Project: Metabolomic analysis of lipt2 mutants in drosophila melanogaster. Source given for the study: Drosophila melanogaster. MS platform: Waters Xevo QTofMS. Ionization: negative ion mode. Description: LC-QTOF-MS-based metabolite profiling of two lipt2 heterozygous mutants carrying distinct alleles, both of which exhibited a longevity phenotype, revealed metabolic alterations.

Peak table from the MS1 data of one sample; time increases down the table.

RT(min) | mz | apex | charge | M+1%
1.99 | 119.037 | 2.4e1 | - | -
2.08 | 217.004 | 8.8e1 | - | -
2.21 | 202.989 | 3.4e1 | - | -
2.28 | 119.037 | 2.5e1 | - | -
2.28 | 142.975 | 2.1e1 | - | -
2.33 | 87.008 | 4.8e1 | - | -
2.40 | 306.077 | 1.8e2 | - | -
2.42 | 354.066 | 1.8e1 | - | -
2.45 | 119.034 | 2.5e1 | - | -
2.53 | 112.986 | 1.9e1 | - | -
2.54 | 119.037 | 2.3e1 | - | -
2.60 | 112.984 | 1.9e1 | - | -
2.62 | 156.990 | 4.7e1 | - | -
2.64 | 127.001 | 4.8e1 | - | -
2.66 | 202.986 | 2.8e1 | - | -
2.77 | 118.918 | 2.1e1 | - | -
2.79 | 142.976 | 2.0e1 | - | -
2.80 | 147.065 | 5.2e2 | - | -
2.80 | 202.989 | 3.0e1 | - | -
2.90 | 144.044 | 1.7e1 | - | -
3.18 | 260.036 | 1.7e1 | - | -
3.22 | 156.989 | 5.3e1 | - | -
3.24 | 119.034 | 3.2e1 | - | -
3.36 | 112.986 | 2.1e1 | - | -
3.42 | 119.036 | 3.4e1 | - | -
3.43 | 99.009 | 1.9e1 | - | -
3.44 | 117.019 | 5.2e2 | - | -
3.44 | 73.029 | 5.9e1 | - | -
3.44 | 118.025 | 2.2e1 | - | -
3.49 | 217.003 | 1.0e2 | - | -
3.51 | 202.989 | 4.2e1 | - | -
3.60 | 220.084 | 1.4e2 | - | -
3.64 | 127.001 | 5.9e1 | - | -
3.66 | 347.042 | 2.1e1 | - | -
3.67 | 137.023 | 3.2e1 | - | -
3.71 | 112.985 | 2.7e1 | - | -
3.73 | 156.987 | 5.0e1 | - | -
3.78 | 202.987 | 3.5e1 | - | -
3.79 | 194.079 | 4.4e1 | - | -
3.80 | 192.067 | 2.0e2 | - | -
3.80 | 193.067 | 2.7e1 | - | -
3.86 | 127.000 | 6.3e1 | - | -
3.86 | 142.974 | 2.2e1 | - | -
3.95 | 119.033 | 2.9e1 | - | -
4.09 | 133.013 | 9.4e2 | 1 | 6
4.09 | 662.106 | 6.3e2 | 1 | 21
4.09 | 540.059 | 1.7e2 | 1 | 17
4.09 | 115.003 | 1.4e2 | 1 | 6
4.18 | 142.975 | 1.8e1 | - | -
4.27 | 147.029 | 2.0e1 | - | -
4.28 | 127.000 | 6.4e1 | - | -
4.31 | 156.990 | 5.8e1 | - | -
4.33 | 202.990 | 3.2e1 | - | -
4.36 | 217.002 | 1.1e2 | - | -
4.41 | 202.985 | 4.2e1 | - | -
4.51 | 112.984 | 3.7e2 | - | -
4.51 | 68.995 | 6.8e1 | - | -
4.52 | 226.975 | 2.6e1 | - | -
4.59 | 142.973 | 1.7e1 | - | -
4.69 | 114.020 | 7.4e1 | - | -
4.70 | 174.038 | 2.2e3 | 1 | 8
4.70 | 130.049 | 5.5e1 | - | -
4.70 | 88.039 | 2.3e1 | - | -
4.70 | 115.004 | 2.1e1 | - | -
4.71 | 156.028 | 3.2e1 | - | -
4.79 | 112.984 | 2.7e1 | - | -
4.79 | 142.975 | 1.8e1 | - | -
4.84 | 127.001 | 6.3e1 | - | -
4.90 | 172.831 | 2.1e1 | - | -
4.91 | 145.013 | 2.9e2 | 1 | 8
4.91 | 188.055 | 1.6e2 | 1 | 9
4.91 | 101.023 | 1.1e2 | 1 | 7
4.91 | 117.016 | 4.8e1 | - | -
4.91 | 71.012 | 2.5e1 | - | -
4.91 | 170.835 | 2.1e1 | - | -
4.92 | 115.002 | 2.4e2 | 1 | 5
4.97 | 240.970 | 1.9e1 | - | -
5.12 | 96.959 | 1.2e2 | - | -
5.12 | 202.989 | 3.8e1 | - | -
5.12 | 172.830 | 2.2e1 | - | -
5.12 | 170.831 | 2.0e1 | - | -
5.18 | 184.984 | 6.1e1 | - | -
5.32 | 611.144 | 4.4e2 | 1 | 27
5.32 | 633.130 | 4.6e1 | - | -
5.34 | 649.100 | 3.1e1 | - | -
5.35 | 135.029 | 1.1e2 | 1 | 8
5.35 | 191.019 | 2.7e1 | - | -
5.39 | 338.989 | 8.5e1 | - | -
5.41 | 112.986 | 2.0e1 | - | -
5.45 | 688.060 | 1.3e2 | 1 | 25
5.46 | 343.519 | 3.1e1 | - | -
5.50 | 350.052 | 5.7e1 | - | -
5.54 | 240.970 | 1.8e1 | - | -
5.60 | 217.003 | 1.1e2 | - | -
5.66 | 142.977 | 1.8e1 | - | -
5.69 | 111.009 | 2.7e2 | - | -
5.69 | 129.016 | 2.3e1 | - | -
5.69 | 288.993 | 1.8e1 | - | -
5.70 | 191.018 | 1.7e3 | 1 | 8
5.70 | 565.048 | 2.8e2 | 1 | 21
5.70 | 303.949 | 2.6e1 | - | -
5.70 | 213.002 | 2.2e1 | - | -
5.70 | 587.031 | 1.9e1 | - | -
5.74 | 78.959 | 3.2e1 | - | -
5.83 | 606.076 | 3.4e2 | 1 | 20
5.89 | 604.065 | 2.4e1 | - | -
5.97 | 156.990 | 7.0e1 | - | -
6.10 | 142.973 | 2.6e1 | - | -
6.12 | 112.985 | 3.5e1 | - | -
6.24 | 119.034 | 4.1e1 | - | -
6.26 | 202.987 | 4.1e1 | - | -
6.32 | 217.003 | 1.2e2 | - | -
6.40 | 142.976 | 2.4e1 | - | -
6.50 | 240.971 | 1.7e1 | - | -
6.60 | 142.018 | 1.8e1 | - | -
6.68 | 112.985 | 3.3e1 | - | -
6.81 | 142.976 | 2.1e1 | - | -
6.86 | 112.987 | 2.8e1 | - | -
7.08 | 202.988 | 3.7e1 | - | -
7.14 | 240.970 | 1.8e1 | - | -
7.22 | 217.003 | 1.3e2 | - | -
7.29 | 202.989 | 4.1e1 | - | -
7.31 | 202.985 | 4.5e1 | - | -
7.49 | 480.588 | 1.9e1 | - | -
7.50 | 142.975 | 2.7e1 | - | -
7.66 | 112.985 | 4.4e1 | - | -
7.66 | 119.035 | 3.7e1 | - | -
7.73 | 141.016 | 2.8e2 | - | -
7.77 | 142.018 | 1.7e1 | - | -
7.79 | 202.987 | 4.3e1 | - | -
7.85 | 155.070 | 6.1e1 | - | -
7.88 | 244.153 | 2.6e1 | - | -
7.89 | 142.020 | 1.7e1 | - | -
7.91 | 111.081 | 2.6e1 | - | -
8.13 | 157.085 | 8.3e1 | - | -
8.16 | 579.030 | 2.7e1 | - | -
8.18 | 264.951 | 4.1e1 | - | -
8.24 | 142.978 | 2.4e1 | - | -
8.24 | 155.069 | 1.8e1 | - | -
8.29 | 142.019 | 1.7e1 | - | -
8.35 | 142.973 | 2.5e1 | - | -
8.41 | 238.891 | 1.3e2 | - | -
8.41 | 482.962 | 7.6e1 | - | -
8.44 | 112.987 | 3.1e1 | - | -
8.49 | 521.982 | 1.3e2 | 1 | 16
8.51 | 543.961 | 2.2e1 | - | -
8.62 | 156.990 | 7.9e1 | - | -
8.62 | 119.034 | 4.1e1 | - | -
8.65 | 202.987 | 4.4e1 | - | -
8.66 | 127.001 | 8.7e1 | - | -
8.66 | 188.975 | 1.9e1 | - | -
8.72 | 112.985 | 3.7e1 | - | -
8.76 | 142.021 | 2.5e1 | - | -
8.84 | 603.960 | 5.6e1 | - | -
8.86 | 527.970 | 1.8e2 | - | -
8.87 | 505.987 | 4.2e3 | 1 | 14
8.87 | 506.992 | 6.6e2 | 1 | 28
8.87 | 543.941 | 8.9e1 | - | -
8.87 | 528.981 | 3.0e1 | - | -
8.89 | 506.382 | 2.0e2 | - | -
8.89 | 426.024 | 1.3e2 | - | -
8.90 | 524.957 | 4.4e1 | - | -
8.90 | 532.437 | 3.0e1 | - | -
8.91 | 528.968 | 2.7e1 | - | -
8.92 | 191.019 | 5.4e1 | - | -
9.03 | 618.917 | 2.7e1 | - | -
9.06 | 203.126 | 7.6e1 | - | -
9.06 | 558.897 | 2.2e1 | - | -
9.10 | 127.002 | 6.9e1 | - | -
9.18 | 119.035 | 3.9e1 | - | -
9.21 | 112.985 | 4.3e1 | - | -
9.22 | 142.979 | 2.3e1 | - | -
9.40 | 142.019 | 1.8e1 | - | -
9.41 | 170.080 | 2.3e1 | - | -
9.45 | 202.988 | 4.7e1 | - | -
9.54 | 217.004 | 1.2e2 | - | -
9.54 | 283.094 | 2.6e1 | - | -
9.54 | 710.266 | 2.1e1 | - | -
9.55 | 283.100 | 1.7e1 | - | -
9.59 | 135.046 | 2.9e1 | - | -
9.60 | 135.042 | 3.6e1 | 1 | 11
9.64 | 142.973 | 2.9e1 | - | -
9.67 | 119.034 | 3.8e1 | - | -
9.69 | 202.985 | 3.6e1 | - | -
9.78 | 209.082 | 3.3e1 | - | -
9.80 | 217.002 | 1.4e2 | - | -
9.84 | 202.985 | 4.2e1 | - | -
9.91 | 119.035 | 3.9e1 | - | -
9.94 | 202.987 | 4.5e1 | - | -
9.99 | 142.022 | 1.7e1 | - | -
10.11 | 142.977 | 2.4e1 | - | -
10.12 | 784.147 | 3.1e1 | 1 | 39
10.18 | 142.974 | 2.8e1 | - | -
10.31 | 209.080 | 2.2e1 | - | -
10.33 | 202.984 | 3.4e1 | - | -
10.34 | 142.020 | 2.0e1 | - | -
10.43 | 202.986 | 4.4e1 | - | -
10.50 | 142.016 | 1.7e1 | - | -
10.58 | 171.100 | 2.3e1 | - | -
10.68 | 202.989 | 4.1e1 | - | -
